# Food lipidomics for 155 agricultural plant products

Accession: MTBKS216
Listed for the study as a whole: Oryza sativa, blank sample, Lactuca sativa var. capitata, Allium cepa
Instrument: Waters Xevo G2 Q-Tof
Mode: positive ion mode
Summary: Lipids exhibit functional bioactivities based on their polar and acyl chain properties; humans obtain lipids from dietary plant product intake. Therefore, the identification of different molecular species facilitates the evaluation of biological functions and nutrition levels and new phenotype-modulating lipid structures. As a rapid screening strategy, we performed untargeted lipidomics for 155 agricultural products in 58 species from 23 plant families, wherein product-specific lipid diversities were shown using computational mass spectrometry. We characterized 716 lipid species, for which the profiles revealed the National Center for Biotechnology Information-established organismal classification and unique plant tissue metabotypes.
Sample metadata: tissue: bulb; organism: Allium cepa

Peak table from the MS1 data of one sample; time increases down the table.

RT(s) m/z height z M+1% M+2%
91 539.915 3.1e2 - - -
91 453.012 2.8e2 - - -
91 535.916 9.3e2 - - -
91 491.949 3.0e2 - - -
92 149.025 7.9e2 - - -
92 207.152 3.7e2 - - -
92 219.036 2.8e2 - - -
93 451.006 5.1e2 - - -
93 330.941 7.4e2 - - -
93 149.935 5.9e2 - - -
93 413.001 3.6e2 - - -
93 188.959 9.1e2 - - -
93 580.958 8.9e2 - - -
93 537.929 5.0e2 - - -
93 494.943 4.3e2 - - -
93 429.012 4.0e2 - - -
93 538.894 3.7e2 - - -
93 540.897 2.8e2 - - -
94 536.992 6.3e2 - - -
94 581.942 3.0e2 - - -
94 584.962 4.8e2 - - -
94 332.938 3.4e2 - - -
95 492.943 9.5e2 - - -
95 170.126 4.6e2 - - -
95 344.315 4.8e2 - - -
95 194.995 4.3e2 - - -
95 115.060 3.2e2 - - -
95 201.039 3.0e2 - - -
96 494.999 3.6e2 - - -
96 155.974 3.3e2 - - -
96 581.966 3.0e2 - - -
96 149.929 7.6e2 - - -
96 268.998 5.6e2 - - -
96 314.956 4.6e2 - - -
96 235.030 1.0e3 - - -
96 494.979 3.7e2 - - -
96 520.333 8.2e2 - - -
96 161.010 3.5e2 - - -
97 284.332 3.6e2 - - -
97 581.956 3.6e2 - - -
97 328.284 8.8e2 - - -
97 282.973 4.5e2 - - -
97 197.003 2.9e2 - - -
97 534.922 8.0e2 - - -
97 287.223 3.1e2 - - -
97 217.021 3.0e2 - - -
98 210.973 3.2e2 - - -
98 324.289 9.2e2 - - -
98 170.129 8.1e2 - - -
98 203.056 6.3e2 - - -
98 190.955 5.3e2 - - -
98 199.168 3.9e2 - - -
98 171.145 3.5e2 - - -
99 536.919 1.0e3 - - -
99 146.981 3.0e2 - - -
99 129.037 5.5e2 - - -
99 300.971 4.6e2 - - -
99 688.503 3.6e2 - - -
100 171.151 5.5e2 - - -
100 521.337 4.4e2 - - -
100 332.311 4.2e2 - - -
100 570.902 4.0e2 - - -
101 388.986 8.7e2 - - -
101 302.308 5.7e2 - - -
102 217.013 3.1e2 - - -
102 404.952 2.8e2 - - -
102 145.016 6.9e2 - - -
103 538.347 6.2e2 - - -
103 188.960 6.6e2 - - -
103 168.927 3.5e2 - - -
103 397.049 3.1e2 - - -
103 267.999 3.8e2 - - -
103 147.931 8.2e2 - - -
103 147.031 5.4e2 - - -
103 268.008 3.8e2 - - -
103 429.008 3.2e2 - - -
103 201.043 3.0e2 - - -
104 314.948 1.1e3 - - -
104 268.998 5.0e2 - - -
104 324.294 2.9e2 - - -
104 316.941 6.6e2 - - -
104 176.987 4.8e2 - - -
104 307.039 4.5e2 - - -
104 316.286 3.8e2 - - -
104 170.131 3.2e2 - - -
104 115.076 3.1e2 - - -
104 314.954 7.9e2 - - -
104 129.040 3.4e2 - - -
105 149.024 7.2e2 - - -
105 444.997 4.2e2 - - -
105 568.896 8.0e2 - - -
105 580.956 3.3e2 - - -
105 519.030 3.2e2 - - -
105 556.441 2.9e2 - - -
105 526.908 2.9e2 - - -
105 572.895 4.8e2 - - -
105 397.042 3.2e2 - - -
105 330.301 1.1e3 - - -
105 506.323 5.7e2 - - -
105 316.278 4.1e2 - - -
105 538.356 4.0e2 - - -
105 195.001 3.8e2 - - -
106 171.146 7.4e2 - - -
106 174.129 4.6e2 - - -
106 146.981 3.2e2 - - -
106 326.378 5.9e2 - - -
106 131.056 5.9e2 - - -
106 187.132 5.0e2 - - -
106 197.003 4.3e2 - - -
106 129.034 3.5e2 - - -
106 314.949 7.5e2 - - -
106 319.306 6.5e2 - - -
106 524.924 3.8e2 - - -
106 688.508 3.4e2 - - -
106 159.084 3.0e2 - - -
106 190.959 5.1e2 - - -
106 176.985 3.9e2 - - -
107 547.353 6.1e2 - - -
107 163.026 4.3e2 - - -
107 603.407 3.1e2 - - -
107 568.908 9.1e2 1 18 101
107 582.965 4.0e2 - - -
107 199.175 3.4e2 - - -
107 532.349 3.1e2 1 44 -
108 118.088 6.0e2 - - -
109 144.982 7.0e2 - - -
109 196.999 4.9e2 - - -
109 468.385 3.0e2 - - -
109 190.951 8.5e2 - - -
109 546.365 6.5e2 - - -
109 269.007 4.3e2 - - -
109 582.949 5.8e2 - - -
109 319.294 5.0e2 - - -
109 171.147 4.1e2 - - -
109 268.003 3.5e2 - - -
109 524.922 3.4e2 - - -
109 208.954 3.1e2 - - -
110 129.036 6.4e2 - - -
110 411.009 4.5e2 - - -
110 440.849 3.0e2 - - -
110 534.916 9.2e2 1 32 -
110 145.015 7.4e2 - - -
110 538.914 7.4e2 - - -
110 149.019 4.1e2 - - -
110 388.991 2.8e2 - - -
110 570.901 9.0e2 - - -
110 188.960 5.9e2 - - -
110 131.053 5.7e2 - - -
110 460.991 5.3e2 - - -
110 319.303 4.6e2 - - -
110 522.362 4.2e2 - - -
111 368.319 6.2e2 - - -
111 235.033 5.5e2 - - -
111 536.921 9.4e2 - - -
111 357.319 8.5e2 - - -
111 115.076 6.0e2 - - -
111 582.967 4.9e2 - - -
111 194.999 3.1e2 - - -
111 136.956 7.9e2 - - -
111 268.993 3.8e2 - - -
111 609.050 3.5e2 - - -
112 534.906 6.9e2 - - -
112 338.995 4.7e2 - - -
112 268.008 4.0e2 - - -
112 144.985 3.6e2 - - -
114 300.288 1.0e3 - - -
114 490.944 2.9e2 - - -
115 496.343 5.9e2 - - -
115 301.295 2.8e2 - - -
115 149.931 9.2e2 - - -
115 580.964 4.3e2 - - -
116 346.324 8.2e2 - - -
116 113.041 8.3e2 - - -
117 136.958 3.9e2 - - -
117 163.026 3.8e2 - - -
117 129.100 3.3e2 - - -
117 147.932 9.3e2 - - -
117 170.129 7.1e2 - - -
117 235.031 4.9e2 - - -
117 149.025 4.8e2 - - -
118 688.483 4.1e2 - - -
118 144.980 4.1e2 - - -
118 199.170 5.7e2 - - -
118 494.967 3.9e2 - - -
118 196.998 3.8e2 - - -
118 400.348 2.8e2 - - -
118 144.984 3.3e2 - - -
118 397.040 2.8e2 - - -
118 131.050 4.7e2 - - -
118 118.085 4.1e2 - - -
118 147.030 3.5e2 - - -
119 267.001 8.1e2 - - -
119 147.929 7.4e2 - - -
119 235.026 4.4e2 - - -
119 171.142 3.7e2 - - -
119 392.295 2.9e2 - - -
119 171.148 5.8e2 - - -
119 210.975 2.9e2 - - -
119 326.312 6.0e2 - - -
120 131.053 7.0e2 - - -
120 235.028 7.7e2 - - -
120 145.014 4.1e2 - - -
120 118.088 3.3e2 - - -
120 318.297 3.2e2 - - -
120 326.305 7.4e2 - - -
120 266.998 7.3e2 - - -
121 235.032 4.3e2 - - -
122 118.084 3.5e2 - - -
122 176.987 3.2e2 - - -
122 147.932 7.8e2 - - -
122 460.993 3.2e2 - - -
123 600.872 4.0e2 - - -
123 316.284 3.0e2 - - -
124 203.053 4.4e2 - - -
124 318.299 3.3e2 - - -
125 501.022 5.9e2 - - -
125 602.871 3.9e2 - - -
125 136.952 3.6e2 - - -
126 354.298 6.7e2 - - -
126 118.090 3.8e2 - - -
126 144.981 3.1e2 - - -
126 674.431 3.3e2 - - -
126 688.503 7.8e2 - - -
126 235.031 4.2e2 - - -
126 346.333 3.1e2 - - -
126 171.146 3.0e2 - - -
127 187.127 6.0e2 - - -
127 170.126 5.7e2 - - -
127 312.364 8.5e2 - - -
127 688.482 3.3e2 - - -
128 149.021 5.5e2 - - -
128 131.048 3.8e2 - - -
128 145.015 3.0e2 - - -
128 235.027 4.3e2 - - -
129 624.440 9.1e2 - - -
130 1131.754 5.7e2 - - -
131 188.962 4.2e2 - - -
133 118.088 3.4e2 - - -
133 171.151 2.9e2 - - -
133 391.288 2.9e2 - - -
134 113.045 5.6e2 - - -
134 279.161 2.8e2 - - -
134 131.052 5.3e2 - - -
135 263.237 9.5e2 - - -
135 569.375 4.2e2 - - -
135 145.016 3.5e2 - - -
136 385.361 8.5e2 - - -
136 300.287 8.3e2 - - -
136 337.273 4.5e2 - - -
136 176.986 2.8e2 - - -
136 377.265 6.3e2 - - -
136 139.049 5.2e2 - - -
137 355.283 8.2e2 - - -
138 118.084 5.1e2 - - -
139 113.042 6.6e2 - - -
139 298.974 3.4e2 - - -
140 149.932 8.9e2 - - -
140 730.919 3.7e2 - - -
140 266.999 6.5e2 - - -
140 300.291 8.3e2 - - -
140 144.985 3.7e2 - - -
140 256.261 4.1e2 - - -
140 207.161 2.9e2 - - -
141 147.928 5.9e2 - - -
141 187.134 3.8e2 - - -
141 171.141 3.4e2 - - -
141 568.401 3.3e2 - - -
141 144.983 3.4e2 - - -
141 271.269 5.9e2 - - -
141 688.480 5.5e2 - - -
142 147.935 9.6e2 - - -
142 129.038 3.6e2 - - -
142 300.298 3.1e2 - - -
142 170.134 6.6e2 1 14 -
143 190.958 9.8e2 - - -
143 391.284 3.0e2 - - -
143 608.924 2.9e2 - - -
143 348.292 3.4e2 - - -
143 654.962 2.8e2 - - -
145 373.350 5.4e2 - - -
145 118.088 4.5e2 - - -
145 710.476 4.3e2 - - -
145 210.973 3.2e2 - - -
146 300.279 2.9e2 - - -
146 118.085 4.9e2 - - -
146 388.288 4.6e2 - - -
146 398.365 2.9e2 - - -
147 113.039 5.6e2 - - -
147 494.189 3.0e2 - - -
147 149.929 6.5e2 - - -
148 267.002 4.8e2 - - -
148 688.491 3.2e2 - - -
148 372.991 3.2e2 - - -
148 170.129 7.0e2 - - -
149 601.415 7.8e2 - - -
149 331.285 1.0e3 - - -
149 144.979 3.4e2 - - -
149 374.359 2.8e2 - - -
149 282.278 9.0e2 - - -
150 600.417 9.6e2 - - -
150 353.265 7.3e2 - - -
150 688.501 3.6e2 - - -
150 394.326 6.1e2 - - -
150 271.276 5.2e2 - - -
150 610.930 4.7e2 - - -
150 332.285 3.7e2 - - -
150 255.158 3.3e2 - - -
150 398.359 2.8e2 - - -
150 149.933 9.8e2 - - -
150 271.280 5.9e2 - - -
150 127.076 4.1e2 - - -
151 147.936 5.3e2 - - -
151 190.959 6.6e2 - - -
151 568.371 3.2e2 - - -
152 690.513 3.5e2 - - -
152 190.952 2.9e2 - - -
153 710.477 3.1e2 - - -
153 298.980 3.6e2 - - -
153 400.382 4.9e2 1 38 -
153 129.102 3.3e2 - - -
154 371.108 3.7e2 - - -
154 520.207 3.4e2 - - -
154 300.289 2.9e2 - - -
154 170.133 6.4e2 - - -
154 594.407 3.3e2 - - -
155 688.486 8.1e2 - - -
155 139.047 3.0e2 - - -
155 171.150 5.7e2 - - -
155 594.418 6.5e2 - - -
156 170.123 6.3e2 - - -
156 394.323 4.9e2 - - -
156 118.083 3.4e2 - - -
157 271.274 9.0e2 - - -
158 283.228 6.0e2 - - -
158 149.933 6.0e2 - - -
158 688.487 4.9e2 - - -
158 149.024 4.4e2 - - -
158 147.932 9.6e2 - - -
158 210.124 4.3e2 - - -
158 281.215 3.5e2 - - -
158 567.392 3.1e2 - - -
158 386.364 7.6e2 - - -
159 131.058 3.7e2 - - -
159 187.131 2.8e2 - - -
159 354.300 8.4e2 - - -
160 199.165 6.1e2 - - -
160 219.175 2.9e2 - - -
160 118.084 3.6e2 - - -
161 690.500 3.8e2 - - -
161 567.381 3.3e2 - - -
161 814.578 3.8e2 - - -
161 113.045 3.1e2 - - -
162 118.088 3.7e2 - - -
162 193.161 3.0e2 - - -
162 190.959 8.9e2 - - -
162 229.205 3.2e2 - - -
162 444.380 3.2e2 - - -
162 226.180 3.2e2 - - -
163 710.476 3.0e2 - - -
163 814.569 3.2e2 - - -
164 199.172 2.9e2 - - -
164 716.517 4.4e2 - - -
164 149.925 5.7e2 - - -
164 198.154 3.8e2 - - -
164 394.333 5.0e2 - - -
164 271.275 3.5e2 - - -
165 338.347 4.0e2 - - -
165 391.279 4.0e2 1 25 -
166 328.317 1.0e3 - - -
166 815.544 4.6e2 - - -
166 329.314 3.9e2 - - -
166 814.558 3.4e2 - - -
166 284.291 9.1e2 1 22 -
167 329.323 4.0e2 - - -
167 395.339 4.4e2 - - -
167 171.146 3.7e2 - - -
168 688.480 3.3e2 - - -
168 284.302 4.9e2 - - -
168 412.345 4.3e2 - - -
168 149.014 3.9e2 - - -
168 149.931 9.5e2 - - -
168 380.312 4.6e2 - - -
169 170.129 7.0e2 - - -
169 311.287 3.1e2 - - -
169 118.089 5.5e2 - - -
169 689.491 3.1e2 - - -
170 181.157 3.0e2 - - -
170 284.293 1.0e3 - - -
170 412.339 8.8e2 - - -
170 244.189 7.4e2 - - -
170 226.181 2.8e2 - - -
171 444.383 4.3e2 - - -
171 211.169 3.9e2 - - -
171 567.387 3.1e2 - - -
171 445.387 3.0e2 - - -
171 285.299 2.8e2 - - -
171 394.331 7.8e2 - - -
171 354.331 3.2e2 - - -
171 690.507 4.3e2 - - -
172 284.297 1.1e3 - - -
